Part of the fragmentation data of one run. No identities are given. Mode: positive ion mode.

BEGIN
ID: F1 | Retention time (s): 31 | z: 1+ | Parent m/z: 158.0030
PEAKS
78.998/25
97.008/58
106.992/95
111.969/2
125.003/100
158.003/3
END

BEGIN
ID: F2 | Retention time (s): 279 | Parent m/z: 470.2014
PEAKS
83.050/39
111.044/58
155.034/67
255.101/32
269.117/33
283.133/31
297.112/34
301.107/36
311.128/38
315.123/33
329.102/37
329.139/46
339.124/30
343.118/36
343.148/30
357.134/52
361.132/34
371.150/46
375.101/38
375.149/46
385.130/31
389.113/34
389.164/68
399.143/36
403.092/29
403.145/41
407.127/44
407.173/30
417.115/33
417.159/72
421.161/38
435.124/65
435.176/100
453.137/39
453.190/37
453.344/50
END

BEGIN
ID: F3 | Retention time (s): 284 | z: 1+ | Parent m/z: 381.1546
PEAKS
81.070/34
109.065/36
144.102/37
157.101/43
159.080/38
161.096/33
171.117/46
173.096/48
185.096/39
187.111/38
197.096/33
201.091/40
211.112/41
213.127/34
215.106/62
229.086/34
229.122/53
231.101/34
239.107/44
243.100/37
257.117/62
271.133/39
285.113/56
289.113/35
299.128/45
303.126/57
317.105/33
317.139/73
321.140/50
331.124/45
335.151/43
343.295/38
345.134/56
349.138/100
363.147/98
364.140/52
END

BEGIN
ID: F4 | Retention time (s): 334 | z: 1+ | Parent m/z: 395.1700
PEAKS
107.086/48
109.065/51
157.101/55
159.080/52
173.096/51
183.116/45
185.096/54
189.091/45
199.112/47
201.091/60
211.112/51
215.107/66
225.127/51
229.086/53
229.122/63
239.107/60
243.101/60
243.138/55
253.123/61
257.117/73
271.097/52
271.133/71
285.113/59
285.149/57
299.128/87
303.125/59
313.143/57
317.102/51
317.139/89
331.155/66
335.154/52
345.135/52
359.149/71
363.154/95
377.161/100
378.160/73
END

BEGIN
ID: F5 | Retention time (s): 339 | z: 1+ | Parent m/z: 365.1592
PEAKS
81.071/61
93.070/35
105.070/33
107.086/30
109.065/32
119.086/32
133.101/32
135.081/30
143.086/30
157.101/41
159.117/33
171.117/33
173.096/38
185.096/36
199.112/42
201.091/29
213.127/34
217.122/29
227.107/48
231.101/29
231.137/29
241.122/61
245.116/43
255.138/41
259.132/35
269.118/39
283.133/39
287.129/59
301.144/55
305.142/41
319.155/47
329.139/41
329.281/47
333.140/39
347.151/85
365.163/100
END

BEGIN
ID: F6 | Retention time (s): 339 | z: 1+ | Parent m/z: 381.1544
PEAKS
81.070/52
93.070/47
107.086/41
145.101/45
157.101/47
171.117/43
173.096/45
187.112/48
197.096/42
199.112/41
201.091/54
203.106/40
215.107/77
225.092/44
229.085/43
229.122/69
239.107/40
241.122/39
243.101/68
243.138/39
257.118/77
261.111/43
271.134/49
275.129/51
285.113/63
299.129/54
303.124/84
317.139/63
321.137/45
331.120/53
335.150/46
345.133/49
345.230/43
349.136/91
363.145/81
381.159/100
END

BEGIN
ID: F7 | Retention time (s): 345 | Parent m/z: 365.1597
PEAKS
81.070/62
93.070/41
107.086/45
119.086/36
126.091/39
135.081/36
145.101/47
157.101/50
159.081/35
159.117/41
161.096/38
171.117/47
173.096/41
185.096/39
199.112/53
203.107/35
213.091/48
213.127/40
215.106/41
227.107/59
241.122/60
245.116/40
255.138/38
259.133/53
269.118/54
273.115/37
273.149/39
287.129/79
301.144/81
305.141/44
319.155/54
329.139/57
329.280/42
333.141/42
347.149/95
365.163/100
END

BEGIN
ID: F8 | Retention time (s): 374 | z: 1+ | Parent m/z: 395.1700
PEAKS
81.070/69
93.070/54
107.086/49
109.065/43
133.101/49
157.101/46
171.117/51
173.096/53
185.096/49
187.112/53
201.091/52
211.112/56
215.107/77
229.086/43
229.122/72
239.107/47
243.101/55
243.138/52
253.123/47
257.117/85
271.133/75
285.113/48
285.149/47
289.144/61
299.128/74
303.126/49
313.143/46
317.138/100
331.154/66
335.153/46
345.134/63
359.148/51
363.150/74
377.158/80
378.157/48
395.173/83
END

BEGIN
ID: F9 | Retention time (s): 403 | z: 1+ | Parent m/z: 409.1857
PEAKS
81.071/35
84.081/34
86.097/100
93.070/36
95.086/33
105.070/37
107.086/32
109.065/32
119.086/44
143.086/56
145.101/37
157.101/43
173.096/39
211.112/36
215.106/36
225.127/36
227.107/32
229.086/32
229.122/38
243.101/33
243.137/36
253.123/34
257.117/38
271.134/50
285.114/36
285.149/48
299.129/40
303.124/33
313.144/46
317.140/35
331.118/36
331.155/58
359.151/43
391.174/42
392.218/46
409.192/32
END

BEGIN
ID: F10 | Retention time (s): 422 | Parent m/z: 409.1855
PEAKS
81.070/87
84.081/100
93.070/77
95.086/56
105.070/51
107.086/76
119.086/61
121.101/50
133.101/58
135.117/52
157.101/61
169.101/50
171.117/53
197.096/53
201.091/55
211.112/57
215.107/65
217.123/53
225.127/67
229.122/67
243.101/56
243.138/65
253.123/62
257.117/61
267.138/50
271.133/90
285.149/63
299.128/80
313.144/85
317.139/68
331.155/90
349.166/51
359.150/84
377.164/55
391.175/77
409.187/56
END

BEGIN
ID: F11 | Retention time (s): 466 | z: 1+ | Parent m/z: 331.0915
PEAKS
79.055/35
81.070/100
84.081/79
91.055/33
93.070/56
95.086/89
105.070/74
107.086/74
109.101/69
119.086/76
121.101/51
123.081/28
133.101/80
135.117/53
145.101/28
147.117/80
157.101/31
159.081/29
161.096/31
161.132/87
171.117/34
183.116/37
197.133/34
203.179/66
204.187/48
211.113/45
215.106/30
225.128/43
229.122/37
253.122/34
271.133/47
271.167/32
285.148/43
285.185/35
313.143/49
313.180/50
END

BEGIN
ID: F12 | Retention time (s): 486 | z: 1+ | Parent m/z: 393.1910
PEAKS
81.071/69
84.081/47
95.050/37
95.086/37
100.076/100
105.070/41
107.086/51
109.065/41
119.086/43
133.101/37
145.101/41
157.101/41
168.138/80
171.117/40
185.096/37
199.112/40
213.092/39
213.127/37
215.107/36
227.107/53
227.142/40
241.123/54
255.101/48
255.138/67
257.222/52
269.153/52
273.148/46
283.133/48
297.149/47
301.144/56
315.159/81
333.171/48
343.154/57
361.166/58
375.182/40
393.191/75
END

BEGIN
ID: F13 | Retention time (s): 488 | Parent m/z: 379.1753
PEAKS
81.070/78
84.081/100
93.070/47
95.086/50
105.070/33
107.086/60
109.101/32
119.086/44
121.101/34
133.101/31
135.081/32
135.117/38
145.101/34
157.101/38
161.096/35
171.117/38
173.096/35
185.096/31
199.112/48
203.107/32
213.128/33
227.107/38
231.138/33
241.122/61
245.117/31
255.138/39
259.133/54
269.118/37
273.149/46
287.128/55
301.144/61
319.154/46
329.138/34
347.148/38
361.203/32
379.172/67
END

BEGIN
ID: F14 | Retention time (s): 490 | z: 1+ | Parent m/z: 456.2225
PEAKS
81.070/39
86.097/82
95.050/33
109.065/35
157.101/38
161.096/33
199.112/35
215.107/34
227.108/38
229.122/34
241.123/52
255.138/36
259.133/40
269.117/50
273.112/35
283.133/56
287.128/57
297.112/39
301.143/66
311.127/38
315.122/46
315.159/37
319.155/38
329.138/81
333.133/35
343.154/49
347.149/63
357.133/40
361.164/79
375.143/45
379.131/34
379.179/56
389.159/90
407.172/100
421.183/68
439.201/37
END

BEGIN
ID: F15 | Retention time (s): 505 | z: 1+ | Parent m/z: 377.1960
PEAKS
81.071/68
84.081/46
93.070/41
95.086/45
105.070/38
107.086/45
109.065/38
119.086/47
145.101/39
157.101/41
169.101/39
171.117/45
173.096/100
183.117/41
197.096/38
211.112/41
215.106/39
225.127/41
229.122/42
239.107/38
239.143/38
253.159/38
257.119/46
271.134/46
271.167/39
281.154/48
285.113/38
285.149/56
299.165/80
317.142/56
327.159/48
341.175/39
345.171/51
359.158/89
359.191/45
377.197/96
END

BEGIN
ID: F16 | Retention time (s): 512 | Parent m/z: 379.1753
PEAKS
81.071/100
84.081/66
93.070/57
95.086/65
105.070/57
107.086/88
109.102/72
119.086/56
121.101/53
133.101/64
145.101/59
157.101/66
159.117/52
171.117/70
173.096/52
185.097/59
187.112/52
199.112/76
213.127/78
227.107/82
231.138/55
241.122/89
245.117/60
255.138/70
259.133/90
269.118/69
269.151/54
283.133/56
287.128/87
301.143/95
301.180/54
319.154/92
329.175/85
347.149/71
361.203/52
379.170/92
END

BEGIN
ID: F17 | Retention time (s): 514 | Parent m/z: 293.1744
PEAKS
81.070/50
84.081/23
93.070/29
95.086/27
105.070/25
107.086/28
119.086/31
121.101/20
131.086/24
133.101/20
135.081/24
145.101/34
147.080/29
147.117/24
149.096/31
159.080/28
159.117/29
161.096/19
165.091/29
173.096/44
173.132/38
177.091/26
187.112/27
191.106/20
201.091/27
201.127/57
215.107/29
215.143/25
219.102/21
219.138/24
233.116/38
233.153/42
261.113/25
261.148/41
275.164/37
293.175/100
END

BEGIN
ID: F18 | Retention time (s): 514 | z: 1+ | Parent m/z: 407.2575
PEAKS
81.070/38
93.070/29
95.050/33
95.086/27
105.070/33
107.086/32
109.065/25
119.086/32
121.065/22
121.101/28
123.081/22
131.086/21
133.101/23
143.086/21
145.101/41
151.075/24
157.101/34
159.080/21
159.117/23
161.096/21
165.091/24
169.101/24
171.117/29
183.117/23
185.096/21
187.111/22
199.111/27
209.133/23
213.127/22
241.122/27
269.120/22
269.152/26
315.158/24
329.137/22
329.174/28
407.256/100
END

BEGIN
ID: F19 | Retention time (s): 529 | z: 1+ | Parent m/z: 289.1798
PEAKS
81.070/52
84.081/39
93.070/18
95.086/28
105.070/18
107.086/25
109.065/23
119.086/18
121.101/22
133.101/25
143.085/17
145.101/26
147.117/23
151.075/38
157.101/20
159.080/20
159.117/20
161.132/25
169.101/20
171.117/26
173.096/33
183.117/19
185.132/18
187.112/33
189.127/33
207.138/39
211.112/18
215.107/45
229.086/17
229.122/41
229.158/31
239.164/18
243.137/24
271.134/17
271.170/45
289.180/100
END

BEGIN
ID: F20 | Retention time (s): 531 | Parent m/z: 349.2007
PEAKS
81.070/73
91.055/34
93.070/43
95.086/61
105.070/40
107.086/46
109.102/35
119.086/47
121.102/37
131.086/39
133.101/45
143.085/38
145.101/40
149.096/35
157.101/40
159.117/41
171.117/40
173.096/39
175.112/39
183.117/47
185.133/36
187.112/41
193.086/48
197.133/38
203.107/48
211.148/53
219.102/60
221.116/45
229.122/53
257.154/100
271.133/35
275.164/42
285.185/51
313.180/39
331.190/66
349.200/80
END

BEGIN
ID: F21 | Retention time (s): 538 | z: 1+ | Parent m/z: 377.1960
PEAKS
81.071/74
84.081/53
93.070/55
95.086/58
105.070/43
107.086/54
119.086/54
121.101/41
133.102/50
145.101/42
157.101/45
159.117/40
169.101/42
173.096/44
183.116/41
187.112/42
211.112/55
215.107/42
225.128/45
229.122/46
239.144/53
243.138/47
257.117/46
257.153/44
271.168/45
281.154/46
285.112/42
285.148/61
299.164/100
303.897/44
317.138/43
317.174/55
327.159/61
345.170/60
359.185/64
377.196/91
END

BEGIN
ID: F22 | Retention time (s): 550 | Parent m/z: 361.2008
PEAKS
81.070/48
93.070/37
95.086/39
105.070/42
107.086/48
109.065/33
119.086/36
121.101/34
133.101/31
145.101/39
149.096/34
157.101/41
159.117/40
169.101/40
171.117/40
173.096/30
185.096/33
187.112/42
195.117/37
199.112/38
213.091/30
213.127/34
223.113/40
227.107/60
241.123/60
255.138/43
269.117/44
269.153/49
283.133/36
283.169/51
287.128/33
301.144/76
329.138/49
329.175/63
343.190/43
361.201/100
END

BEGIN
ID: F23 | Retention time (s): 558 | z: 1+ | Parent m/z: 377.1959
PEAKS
81.071/100
84.081/77
91.055/48
93.070/57
95.086/64
105.070/61
107.086/75
109.101/46
119.086/64
121.101/47
131.086/45
133.101/43
143.086/42
145.102/45
157.101/48
159.081/42
171.116/47
183.117/42
199.112/43
211.112/52
215.107/47
225.127/53
229.123/43
239.143/58
243.138/53
257.117/42
257.152/61
267.138/45
271.168/46
285.149/76
299.165/94
317.175/54
327.160/72
345.171/74
359.185/55
377.193/64
END

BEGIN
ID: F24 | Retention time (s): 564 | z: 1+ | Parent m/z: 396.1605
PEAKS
81.071/61
93.070/45
95.086/68
107.086/60
109.101/61
119.086/57
123.117/45
133.101/45
136.043/74
145.101/54
171.117/44
178.053/56
199.112/42
231.138/40
241.123/52
245.153/44
259.133/70
269.118/43
269.153/44
273.149/43
283.169/53
287.128/66
287.164/49
301.143/57
301.180/87
305.139/65
319.154/61
319.191/49
329.138/46
329.175/89
343.191/42
347.149/74
347.186/100
361.201/96
379.169/58
379.218/54
END

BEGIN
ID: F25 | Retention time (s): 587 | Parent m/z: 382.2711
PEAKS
79.055/40
81.071/70
91.055/38
93.070/59
95.050/46
95.086/51
105.070/54
107.086/48
109.065/40
119.086/57
121.065/37
121.101/40
131.086/41
133.101/40
145.101/54
151.076/46
157.101/39
159.117/38
171.116/40
201.128/41
227.143/46
245.154/49
255.138/60
259.169/42
266.284/62
273.150/67
284.295/54
287.165/79
291.160/78
301.144/47
305.176/71
315.160/53
333.171/100
346.276/40
347.187/47
365.197/48
END

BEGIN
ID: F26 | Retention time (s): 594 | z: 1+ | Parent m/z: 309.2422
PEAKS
79.055/51
81.071/100
91.055/58
93.070/81
95.086/97
101.042/50
105.070/60
107.086/78
109.101/52
119.086/71
121.101/69
123.117/47
131.086/49
133.101/81
135.117/63
143.085/57
145.101/56
147.117/71
149.096/50
151.112/46
157.101/62
161.096/46
161.132/44
171.117/68
173.132/42
175.112/65
185.132/45
189.128/72
199.112/48
203.107/48
217.122/58
231.138/59
277.144/52
277.180/84
291.196/43
309.240/75
END

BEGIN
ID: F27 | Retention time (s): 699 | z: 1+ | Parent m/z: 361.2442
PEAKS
85.102/2
102.953/2
104.968/15
122.979/12
361.245/100
END

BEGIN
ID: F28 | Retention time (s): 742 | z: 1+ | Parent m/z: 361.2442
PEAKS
85.102/2
102.953/2
104.968/15
122.979/11
361.244/100
END

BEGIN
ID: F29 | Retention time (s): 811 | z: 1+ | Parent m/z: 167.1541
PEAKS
84.960/100
102.971/27
120.981/16
125.986/3
143.997/6
167.154/29
END

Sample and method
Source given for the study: environmental samples
Acquired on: Q Exactive
Preparation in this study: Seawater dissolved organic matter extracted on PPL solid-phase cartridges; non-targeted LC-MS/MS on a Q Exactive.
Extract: PPL solid-phase extraction
Material: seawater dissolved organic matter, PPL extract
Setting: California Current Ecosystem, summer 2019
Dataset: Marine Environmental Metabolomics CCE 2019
